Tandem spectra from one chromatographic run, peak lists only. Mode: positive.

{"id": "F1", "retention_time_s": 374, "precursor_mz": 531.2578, "ions": [[531.256,100],[529.346,9],[516.261,8],[512.327,6],[497.335,7],[482.773,6],[472.285,7],[468.243,6],[452.392,6],[451.303,13],[419.226,6],[411.303,9],[407.284,6],[407.199,7],[388.213,6],[356.719,7],[316.162,6],[305.169,7],[283.156,7],[277.140,6],[273.093,6],[249.113,7],[237.073,6],[213.218,6],[192.074,6],[181.075,7],[140.991,6],[121.099,6]]}

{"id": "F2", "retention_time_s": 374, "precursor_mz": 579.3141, "ions": [[579.314,100],[577.394,42],[577.325,31],[571.402,36],[463.309,25],[451.232,24],[435.194,25],[435.109,23],[434.262,24],[401.154,25],[393.232,29],[393.204,32],[365.149,31],[337.198,23],[337.129,30],[317.148,25],[301.137,25],[291.103,39],[253.118,28],[210.083,22],[189.976,22],[189.039,24],[183.133,23],[183.109,31],[163.071,23],[137.089,25],[89.060,30],[85.100,27]]}

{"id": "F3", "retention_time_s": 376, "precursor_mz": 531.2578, "ions": [[531.256,100],[529.342,4],[520.284,4],[487.265,3],[453.364,5],[452.367,6],[451.372,9],[439.253,4],[425.189,3],[417.304,3],[412.302,5],[411.307,10],[387.231,7],[371.267,4],[329.256,4],[319.228,4],[311.257,3],[301.158,3],[291.277,4],[255.074,3],[231.096,3],[228.093,4],[227.129,6],[211.153,4],[199.125,4],[175.096,4],[133.089,3],[126.101,4]]}

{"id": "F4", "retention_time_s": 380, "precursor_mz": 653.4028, "ions": [[653.404,100],[651.389,33],[637.398,29],[635.411,26],[597.258,20],[577.371,28],[568.271,22],[561.399,33],[543.393,21],[463.285,21],[447.249,21],[346.207,26],[336.235,20],[328.148,22],[321.233,24],[294.160,25],[284.143,22],[251.139,22],[249.193,24],[245.143,41],[207.113,26],[184.074,88],[155.132,27],[137.135,21],[135.114,22],[127.107,20],[95.085,23],[93.071,22]]}

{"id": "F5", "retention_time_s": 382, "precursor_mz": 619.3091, "ions": [[619.311,100],[617.408,3],[591.350,2],[575.353,2],[540.417,2],[540.362,2],[539.420,3],[539.357,3],[533.887,2],[501.369,2],[500.366,4],[499.360,12],[497.443,2],[495.145,2],[481.262,2],[455.370,2],[451.124,2],[422.222,2],[407.273,2],[363.262,2],[319.221,2],[283.114,2],[265.169,2],[243.119,2],[239.085,3],[237.022,2],[207.167,2],[87.042,2]]}

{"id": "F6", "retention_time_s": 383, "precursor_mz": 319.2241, "ions": [[319.224,100],[309.157,15],[303.174,9],[302.172,11],[289.174,9],[278.087,17],[275.208,15],[266.026,9],[259.114,13],[252.119,12],[247.263,15],[239.053,16],[232.133,9],[207.182,9],[177.155,11],[117.071,13],[87.044,15]]}

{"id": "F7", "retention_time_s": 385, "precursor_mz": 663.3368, "ions": [[663.336,100],[661.406,2],[653.851,2],[601.441,2],[584.454,3],[583.443,5],[565.412,2],[564.404,2],[561.414,3],[552.333,2],[544.398,3],[543.388,14],[543.321,2],[522.299,2],[501.318,2],[454.811,3],[407.277,2],[381.712,2],[365.272,2],[365.196,2],[363.241,2],[309.132,2],[301.264,2],[271.166,2],[239.085,3],[235.125,2],[217.162,2],[177.109,2]]}

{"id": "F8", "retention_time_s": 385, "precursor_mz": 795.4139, "ions": [[795.418,100],[722.449,6],[715.504,6],[699.505,5],[695.487,12],[694.477,19],[693.885,6],[676.481,6],[675.467,18],[675.415,10],[664.291,6],[551.370,6],[536.932,5],[523.223,6],[515.354,6],[453.733,5],[436.324,5],[408.270,5],[397.240,5],[357.714,5],[355.206,5],[325.222,5],[322.051,5],[279.190,5],[197.013,5],[110.095,5],[109.055,6],[95.086,6]]}

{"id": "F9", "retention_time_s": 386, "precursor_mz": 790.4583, "ions": [[783.102,6],[778.956,5],[775.454,6],[773.420,6],[696.493,7],[695.479,11],[694.480,50],[693.476,100],[689.523,6],[663.336,7],[636.340,6],[617.409,5],[607.856,5],[597.375,9],[579.343,6],[577.357,6],[525.284,6],[468.266,6],[439.358,6],[369.237,9],[337.269,6],[287.193,5],[278.223,6],[228.115,6],[224.072,7],[207.130,6],[189.040,6],[131.069,6]]}

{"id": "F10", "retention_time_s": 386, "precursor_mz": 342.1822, "ions": [[342.182,100],[336.217,7],[329.145,8],[323.260,6],[312.150,9],[309.258,8],[281.215,7],[275.066,6],[274.165,6],[265.260,14],[264.129,7],[261.230,13],[240.925,8],[238.161,9],[225.051,8],[213.111,10],[210.113,6],[201.152,6],[192.132,6],[167.035,5],[163.076,6],[155.104,7],[151.152,8],[143.083,9],[135.105,8],[106.026,8],[105.025,10],[104.028,7]]}

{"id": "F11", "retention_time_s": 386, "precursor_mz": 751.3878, "ions": [[751.388,100],[749.473,9],[749.433,13],[748.452,4],[747.950,4],[671.484,7],[651.456,5],[650.453,12],[649.447,8],[632.433,5],[631.435,12],[598.421,4],[539.292,4],[438.185,4],[420.231,5],[407.279,5],[332.164,4],[327.300,4],[309.121,4],[297.106,4],[283.114,4],[275.155,4],[267.157,4],[244.197,5],[239.185,4],[239.085,4],[227.126,5],[99.118,4]]}

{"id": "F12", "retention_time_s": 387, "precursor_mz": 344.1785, "ions": [[344.178,73],[342.275,15],[342.181,100],[342.143,13],[337.217,18],[327.225,17],[326.087,11],[312.157,14],[310.158,16],[309.210,12],[291.195,12],[267.254,11],[263.065,14],[259.030,10],[246.190,14],[234.133,14],[208.145,14],[184.167,12],[183.174,16],[171.006,12],[164.080,16],[163.073,30],[151.106,16],[111.081,10],[106.026,17],[104.026,28],[95.086,12],[85.098,20]]}

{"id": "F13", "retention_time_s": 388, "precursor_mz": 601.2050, "ions": [[601.205,100],[599.389,11],[599.338,12],[527.308,10],[518.372,11],[481.170,16],[480.196,11],[479.171,11],[435.272,11],[431.202,11],[428.217,12],[407.255,12],[381.092,36],[345.208,12],[331.181,9],[315.197,9],[280.146,10],[273.114,11],[234.090,11],[233.081,30],[225.099,9],[191.107,10],[186.097,11],[164.119,11],[163.069,11],[109.105,11],[105.032,10],[94.077,10]]}

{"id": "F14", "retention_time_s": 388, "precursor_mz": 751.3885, "ions": [[751.388,100],[749.474,7],[749.448,11],[749.401,9],[731.420,7],[728.864,11],[685.908,7],[670.371,7],[651.471,10],[650.505,9],[650.459,8],[647.435,8],[632.434,9],[631.436,28],[601.343,7],[541.148,8],[535.295,7],[499.728,8],[430.321,8],[391.203,8],[323.221,8],[312.224,7],[283.093,8],[269.166,7],[219.083,8],[210.052,7],[189.152,7],[125.094,10]]}

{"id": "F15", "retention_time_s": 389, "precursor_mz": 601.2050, "ions": [[601.208,100],[553.313,9],[531.763,7],[517.373,7],[501.301,9],[485.216,8],[480.174,9],[479.166,8],[428.374,9],[427.336,11],[421.128,7],[420.260,10],[381.246,7],[381.097,12],[335.243,8],[309.237,7],[305.129,7],[294.130,8],[281.267,7],[279.230,7],[271.207,9],[271.170,8],[263.088,7],[233.070,7],[228.109,7],[227.136,6],[225.114,8],[201.148,6]]}

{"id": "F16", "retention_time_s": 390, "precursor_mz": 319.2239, "ions": [[319.226,100],[317.238,24],[317.210,24],[304.249,21],[303.253,47],[299.126,19],[288.125,23],[285.213,16],[253.160,32],[207.170,19],[105.070,15]]}

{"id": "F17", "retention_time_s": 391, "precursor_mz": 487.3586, "ions": [[487.358,100],[485.776,16],[485.254,13],[484.347,13],[476.838,15],[468.064,17],[453.364,15],[419.230,12],[409.313,14],[407.333,24],[395.729,14],[393.281,12],[386.212,17],[372.170,21],[331.164,13],[311.117,12],[291.203,14],[281.254,12],[265.120,12],[243.172,12],[223.125,12],[216.148,13],[206.139,14],[178.121,16],[133.085,13],[97.103,16],[95.047,17],[83.095,14]]}

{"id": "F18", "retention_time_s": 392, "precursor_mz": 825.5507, "ions": [[825.555,100],[822.939,6],[822.600,6],[771.513,5],[697.418,5],[692.384,4],[589.388,5],[587.340,4],[581.299,5],[579.269,4],[567.216,5],[556.369,6],[549.373,4],[539.323,6],[525.314,5],[523.372,5],[522.274,5],[465.303,5],[457.268,5],[454.254,5],[420.320,5],[419.234,5],[389.258,4],[312.051,4],[268.127,4],[213.113,5],[211.028,5],[122.061,6]]}

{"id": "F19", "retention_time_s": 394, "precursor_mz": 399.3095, "ions": [[399.307,100],[377.232,16],[348.170,11],[347.164,10],[306.065,9],[303.159,13],[301.186,11],[301.100,11],[296.292,14],[285.161,12],[271.159,16],[267.043,9],[265.104,13],[262.116,11],[259.081,9],[249.161,12],[237.227,9],[235.128,12],[221.113,13],[215.128,12],[199.174,11],[177.118,10],[166.092,10],[133.087,11],[111.117,17],[107.074,9],[107.049,11],[89.059,15]]}

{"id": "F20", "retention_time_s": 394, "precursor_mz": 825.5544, "ions": [[825.559,100],[823.958,22],[823.513,24],[779.467,18],[779.390,19],[710.402,25],[709.983,26],[604.331,23],[600.269,20],[590.291,27],[559.263,24],[506.352,23],[466.294,19],[460.216,21],[424.262,22],[359.151,19],[337.105,20],[310.229,21],[309.168,21],[299.261,19],[288.095,18],[263.201,19],[253.040,23],[239.133,27],[237.071,20],[184.078,18],[163.113,25],[154.132,28]]}

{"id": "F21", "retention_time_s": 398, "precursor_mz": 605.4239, "ions": [[603.487,69],[603.371,100],[575.321,55],[438.718,51],[397.258,51],[388.272,55],[379.252,59],[365.263,55],[351.178,61],[348.217,55],[347.144,69],[313.220,57],[299.070,63],[297.241,59],[293.176,59],[291.144,55],[289.163,51],[286.315,73],[279.109,57],[274.174,57],[261.149,59],[245.153,69],[229.125,53],[221.088,51],[203.059,90],[161.104,53],[144.075,65],[127.039,53]]}

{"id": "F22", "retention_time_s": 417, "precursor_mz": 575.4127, "ions": [[575.414,100],[573.816,4],[572.455,4],[569.694,4],[560.348,5],[554.742,5],[438.245,6],[435.302,4],[425.736,5],[421.290,4],[412.232,6],[395.333,5],[390.230,5],[373.097,4],[369.149,4],[335.192,3],[323.210,3],[319.117,4],[307.188,4],[287.153,4],[273.134,4],[267.161,6],[240.086,6],[232.057,4],[201.166,7],[184.076,4],[160.093,5],[83.088,6]]}

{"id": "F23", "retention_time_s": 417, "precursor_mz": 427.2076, "ions": [[427.212,100],[425.321,19],[425.244,15],[409.310,15],[395.135,13],[389.994,13],[387.148,17],[364.264,17],[363.254,15],[359.253,13],[351.203,14],[349.264,19],[347.358,19],[347.316,72],[334.215,16],[330.313,16],[330.251,15],[228.118,15],[223.188,19],[212.150,17],[212.124,15],[212.037,15],[195.098,14],[177.115,23],[171.114,22],[166.136,19],[151.096,35],[125.061,15]]}

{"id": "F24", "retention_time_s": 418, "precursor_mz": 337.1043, "ions": [[337.106,100],[335.180,25],[330.185,26],[320.266,22],[319.294,17],[318.188,18],[296.219,19],[294.206,23],[291.194,31],[291.165,20],[288.804,19],[268.163,13],[231.920,19],[223.036,15],[217.147,24],[200.954,18],[191.159,15],[165.095,23],[130.065,27],[124.843,4],[112.036,22]]}

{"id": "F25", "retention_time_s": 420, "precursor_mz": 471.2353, "ions": [[471.235,100],[469.314,8],[457.166,6],[452.223,6],[433.213,8],[394.272,7],[391.269,9],[389.273,7],[368.293,10],[355.209,7],[352.292,7],[275.158,7],[261.107,7],[226.115,8],[209.112,9],[203.139,7],[199.123,10],[197.133,6],[195.122,6],[189.113,6],[175.032,6],[142.938,6],[141.089,7],[139.085,11],[137.131,7],[133.101,8],[107.086,8],[81.069,6]]}

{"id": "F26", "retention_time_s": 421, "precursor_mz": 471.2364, "ions": [[471.237,100],[469.297,13],[468.258,8],[423.324,9],[419.269,9],[403.885,9],[391.325,9],[391.282,10],[367.281,9],[363.068,13],[347.254,9],[341.246,10],[337.233,10],[311.254,8],[302.089,9],[275.205,9],[269.160,10],[259.201,11],[253.012,10],[233.157,9],[207.213,9],[196.184,9],[151.150,10],[147.123,8],[145.098,10],[127.080,8],[119.083,9],[97.068,10]]}

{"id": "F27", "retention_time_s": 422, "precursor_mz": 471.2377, "ions": [[471.236,100],[453.365,7],[451.370,9],[443.685,9],[440.691,10],[411.327,8],[393.356,10],[391.340,8],[389.295,9],[384.231,10],[377.082,8],[375.054,9],[351.285,10],[327.247,10],[307.272,8],[281.044,8],[273.029,7],[255.110,7],[247.216,8],[203.024,10],[200.986,8],[183.113,8],[177.107,10],[165.090,7],[159.091,10],[153.083,10],[109.068,9],[107.070,8]]}

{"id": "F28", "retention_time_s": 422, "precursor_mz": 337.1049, "ions": [[337.103,100],[335.247,12],[335.192,39],[328.755,4],[321.241,11],[321.162,17],[319.277,9],[319.238,16],[319.185,19],[291.159,20],[258.874,15],[249.155,12],[233.090,12],[180.818,21],[170.151,26],[98.974,17]]}

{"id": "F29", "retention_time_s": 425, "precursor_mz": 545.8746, "ions": [[545.875,70],[538.872,51],[537.352,43],[525.264,52],[515.370,66],[481.262,48],[457.277,40],[449.349,49],[427.167,40],[413.251,45],[333.291,43],[329.311,42],[301.179,40],[295.223,46],[276.150,55],[248.131,42],[241.098,40],[189.094,39],[177.112,100],[175.098,42],[159.099,39],[145.105,40],[144.078,43],[144.059,39],[133.085,73],[117.090,48],[99.081,43],[89.057,79]]}

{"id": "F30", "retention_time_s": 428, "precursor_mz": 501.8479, "ions": [[501.854,100],[499.448,48],[494.357,40],[491.849,64],[483.209,57],[479.299,52],[465.311,40],[385.250,48],[354.221,64],[352.054,48],[343.228,55],[337.105,47],[333.193,45],[329.313,48],[274.119,50],[264.165,45],[247.163,47],[245.145,40],[240.132,47],[211.003,47],[201.107,52],[197.223,41],[134.091,57],[133.086,52],[131.094,38],[113.061,59],[111.130,59],[89.061,86]]}

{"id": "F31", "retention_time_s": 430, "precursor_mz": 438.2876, "ions": [[438.288,100],[436.278,9],[428.299,11],[427.805,13],[423.352,8],[419.252,11],[415.257,8],[395.242,7],[386.262,14],[377.214,10],[369.290,8],[329.683,10],[329.183,11],[321.215,8],[305.094,9],[289.163,9],[285.222,8],[271.195,10],[264.702,8],[245.185,11],[177.112,21],[166.092,8],[155.147,8],[144.076,24],[127.109,10],[124.083,13],[89.054,12],[85.100,9]]}

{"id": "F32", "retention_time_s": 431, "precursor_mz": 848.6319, "ions": [[848.631,100],[743.437,11],[682.460,10],[611.475,10],[600.445,10],[578.403,11],[516.272,13],[493.249,10],[484.373,9],[471.232,10],[465.353,9],[433.288,9],[427.204,11],[414.332,9],[413.323,11],[392.305,12],[289.255,10],[285.282,11],[244.067,9],[241.249,14],[221.143,9],[197.229,10],[177.149,11],[177.112,24],[135.096,12],[133.085,16],[133.061,10],[127.076,11]]}

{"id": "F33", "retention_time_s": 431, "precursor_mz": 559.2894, "ions": [[559.287,100],[524.426,2],[523.405,3],[515.268,3],[493.324,3],[479.947,4],[479.398,3],[479.337,4],[455.330,7],[455.265,3],[440.343,5],[439.341,6],[391.245,6],[347.253,3],[332.161,3],[323.138,3],[319.205,3],[297.173,3],[291.236,3],[289.184,3],[222.035,3],[211.092,2],[186.129,3],[177.119,4],[175.114,3],[127.109,2],[110.068,2],[85.041,3]]}

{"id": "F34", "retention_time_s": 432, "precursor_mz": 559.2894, "ions": [[559.292,100],[552.831,3],[538.013,2],[480.346,3],[479.396,2],[479.350,2],[455.339,5],[449.303,2],[440.339,3],[439.332,10],[325.161,2],[308.027,2],[304.229,2],[303.222,3],[285.285,2],[281.179,3],[239.086,4],[239.007,2],[237.062,2],[231.211,2],[229.118,3],[225.114,2],[221.134,4],[221.101,2],[216.163,3],[185.131,2],[175.101,2],[133.087,2]]}

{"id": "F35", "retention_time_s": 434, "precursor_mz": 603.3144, "ions": [[603.314,100],[601.387,2],[565.364,3],[523.423,4],[523.357,6],[523.304,2],[499.353,3],[484.366,5],[483.362,15],[479.329,4],[443.147,2],[427.776,3],[389.066,2],[347.257,2],[337.098,2],[309.128,3],[307.226,2],[306.235,3],[265.100,4],[261.191,2],[244.035,2],[239.083,5],[207.061,3],[204.179,2],[181.083,2],[169.121,3],[104.066,3],[85.104,3]]}

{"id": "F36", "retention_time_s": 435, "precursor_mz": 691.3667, "ions": [[691.367,100],[689.398,2],[688.430,3],[687.933,2],[687.443,2],[611.401,2],[603.302,2],[591.430,3],[572.415,4],[571.417,14],[568.317,2],[527.394,2],[382.151,2],[374.343,2],[327.131,2],[321.225,2],[303.217,2],[287.155,2],[283.173,2],[265.107,2],[260.979,2],[235.069,2],[205.131,2],[197.105,2],[193.060,2],[179.174,2],[177.120,2],[177.101,2]]}

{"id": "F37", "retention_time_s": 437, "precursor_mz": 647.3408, "ions": [[647.340,100],[644.923,3],[644.412,2],[643.417,2],[599.308,2],[567.406,3],[544.372,4],[528.395,3],[527.389,11],[488.417,4],[449.302,2],[345.255,2],[338.096,2],[337.109,2],[295.144,2],[291.182,2],[287.143,3],[266.106,2],[263.220,2],[243.125,2],[239.085,5],[233.068,3],[197.133,3],[195.058,4],[149.095,3],[133.048,2],[112.119,2],[100.082,2]]}

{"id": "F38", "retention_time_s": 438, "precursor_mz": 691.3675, "ions": [[691.367,100],[689.455,2],[612.477,2],[611.474,3],[611.424,5],[591.426,3],[590.439,3],[589.431,3],[588.404,2],[573.413,2],[572.426,6],[571.416,23],[492.250,2],[491.301,3],[456.128,2],[449.273,2],[360.242,2],[348.237,3],[347.257,3],[329.289,2],[248.031,2],[243.122,3],[241.098,2],[239.093,3],[199.152,3],[195.131,3],[177.112,2],[157.898,2]]}

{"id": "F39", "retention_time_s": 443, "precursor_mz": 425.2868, "ions": [[425.288,100],[423.216,5],[407.164,5],[391.765,3],[391.328,9],[383.383,4],[383.212,4],[372.293,3],[361.354,5],[352.285,6],[345.692,3],[340.072,6],[324.321,4],[323.056,5],[312.111,9],[299.212,3],[251.123,7],[243.168,10],[197.083,5],[189.091,6],[187.130,5],[170.824,1],[113.133,7]]}

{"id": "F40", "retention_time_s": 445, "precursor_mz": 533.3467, "ions": [[533.350,100],[531.382,14],[522.850,18],[522.358,12],[515.286,9],[507.967,11],[489.339,10],[452.393,10],[435.377,10],[435.227,8],[429.261,8],[425.297,8],[421.240,14],[417.220,12],[333.197,12],[331.138,11],[299.285,9],[280.947,9],[265.107,8],[199.031,10],[188.107,12],[187.133,10],[171.072,10],[166.097,14],[125.132,9],[111.115,10],[97.103,8],[91.075,12]]}

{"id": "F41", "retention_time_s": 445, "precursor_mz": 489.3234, "ions": [[489.322,100],[486.857,14],[478.993,13],[478.840,13],[478.332,32],[453.343,14],[450.743,15],[445.280,15],[441.318,13],[438.303,13],[391.344,14],[373.209,18],[303.212,17],[290.160,13],[284.187,14],[265.169,13],[207.090,13],[195.120,22],[189.867,15],[177.113,32],[175.178,19],[155.100,22],[139.050,18],[133.087,25],[113.131,17],[111.117,33],[107.070,16],[89.084,14]]}

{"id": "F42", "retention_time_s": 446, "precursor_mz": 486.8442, "ions": [[486.840,44],[484.860,50],[481.256,42],[476.882,50],[476.347,47],[475.856,43],[441.326,44],[377.207,67],[375.210,49],[362.734,44],[333.192,71],[315.234,53],[300.347,61],[298.170,43],[289.165,47],[222.140,42],[218.103,71],[177.858,42],[177.115,44],[174.075,46],[166.128,43],[155.090,50],[146.093,58],[111.111,43],[97.103,50],[89.060,100],[89.043,58],[83.093,50]]}

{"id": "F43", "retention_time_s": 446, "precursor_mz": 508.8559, "ions": [[508.853,78],[506.307,86],[500.844,67],[500.378,83],[494.414,81],[493.409,83],[477.364,78],[474.371,81],[463.255,83],[413.292,69],[377.216,78],[366.163,83],[333.200,75],[331.153,86],[283.184,64],[265.162,72],[261.128,64],[211.226,78],[199.093,100],[177.112,67],[172.060,75],[166.089,81],[165.095,92],[163.974,61],[153.093,64],[135.082,64],[133.071,67],[117.090,75]]}

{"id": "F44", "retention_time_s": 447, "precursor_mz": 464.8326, "ions": [[463.274,46],[457.312,55],[456.826,40],[456.327,46],[416.789,34],[416.263,37],[351.201,73],[348.710,31],[319.263,31],[303.302,35],[299.298,31],[282.233,32],[261.150,40],[254.124,31],[249.117,37],[232.127,32],[211.245,33],[197.111,52],[188.107,31],[178.113,32],[177.111,100],[166.092,36],[141.167,32],[133.086,85],[132.851,38],[125.135,36],[113.135,31],[89.060,73]]}

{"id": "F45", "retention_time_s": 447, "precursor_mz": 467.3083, "ions": [[467.307,100],[465.332,10],[464.794,7],[457.320,7],[456.829,14],[456.553,6],[456.325,8],[456.300,9],[437.252,5],[393.221,5],[388.712,5],[377.220,11],[351.696,10],[351.194,9],[334.189,5],[331.175,7],[302.992,6],[232.126,11],[221.134,10],[195.119,5],[188.107,5],[177.111,15],[139.149,5],[133.089,11],[131.071,5],[125.132,5],[97.099,5],[89.061,11]]}

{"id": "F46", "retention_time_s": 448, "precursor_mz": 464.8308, "ions": [[464.828,39],[456.823,41],[456.317,91],[403.235,33],[378.220,41],[342.198,39],[333.182,35],[331.175,54],[298.162,39],[281.150,36],[276.166,39],[243.125,34],[232.125,41],[221.137,49],[211.239,39],[210.118,42],[207.061,38],[177.113,48],[175.094,46],[155.100,43],[141.164,33],[134.091,42],[133.088,100],[127.145,43],[107.068,33],[89.063,47],[85.104,53],[85.091,34]]}

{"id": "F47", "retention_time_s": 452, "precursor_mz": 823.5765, "ions": [[823.579,100],[821.612,10],[821.549,14],[820.623,10],[819.543,14],[786.498,20],[724.412,10],[691.473,10],[663.406,14],[636.198,10],[560.416,9],[546.246,9],[523.600,9],[519.920,9],[431.283,15],[428.995,11],[425.349,15],[422.229,9],[406.324,12],[357.243,11],[337.096,14],[336.223,14],[335.201,13],[319.251,12],[293.210,10],[291.188,10],[287.158,19],[278.215,12]]}

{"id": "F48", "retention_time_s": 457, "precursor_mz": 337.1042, "ions": [[337.105,100],[331.878,20],[331.221,18],[319.284,15],[293.184,14],[265.259,12],[170.049,20],[161.094,14],[111.119,14],[91.905,4]]}

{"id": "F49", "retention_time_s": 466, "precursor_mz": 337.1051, "ions": [[337.104,100],[335.223,6],[321.186,11],[320.173,6],[318.206,7],[315.200,10],[314.049,5],[311.130,9],[291.879,9],[288.192,5],[223.098,5],[201.858,12],[151.091,7],[99.116,8]]}

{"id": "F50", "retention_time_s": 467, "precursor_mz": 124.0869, "ions": [[124.086,100],[124.036,15],[123.954,13],[123.113,15],[123.092,16]]}

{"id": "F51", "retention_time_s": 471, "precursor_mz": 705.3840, "ions": [[705.377,100],[703.440,12],[701.458,17],[686.559,13],[640.288,13],[632.656,13],[585.437,27],[549.415,12],[488.315,13],[475.268,14],[469.390,15],[423.342,13],[381.171,18],[365.142,16],[343.145,18],[317.247,16],[309.131,17],[298.296,12],[294.309,12],[267.873,20],[265.103,15],[263.129,12],[249.182,11],[243.112,16],[227.140,18],[205.188,12],[182.105,12],[175.119,15]]}

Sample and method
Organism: Homo sapiens
MS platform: maXis
Preparation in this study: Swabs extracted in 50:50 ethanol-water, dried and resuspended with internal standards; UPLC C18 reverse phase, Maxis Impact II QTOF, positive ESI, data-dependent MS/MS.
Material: skin swab, armpit
Method: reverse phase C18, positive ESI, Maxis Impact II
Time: Week 8
Clinical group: healthy
Study: Lululemon clothes study
Repository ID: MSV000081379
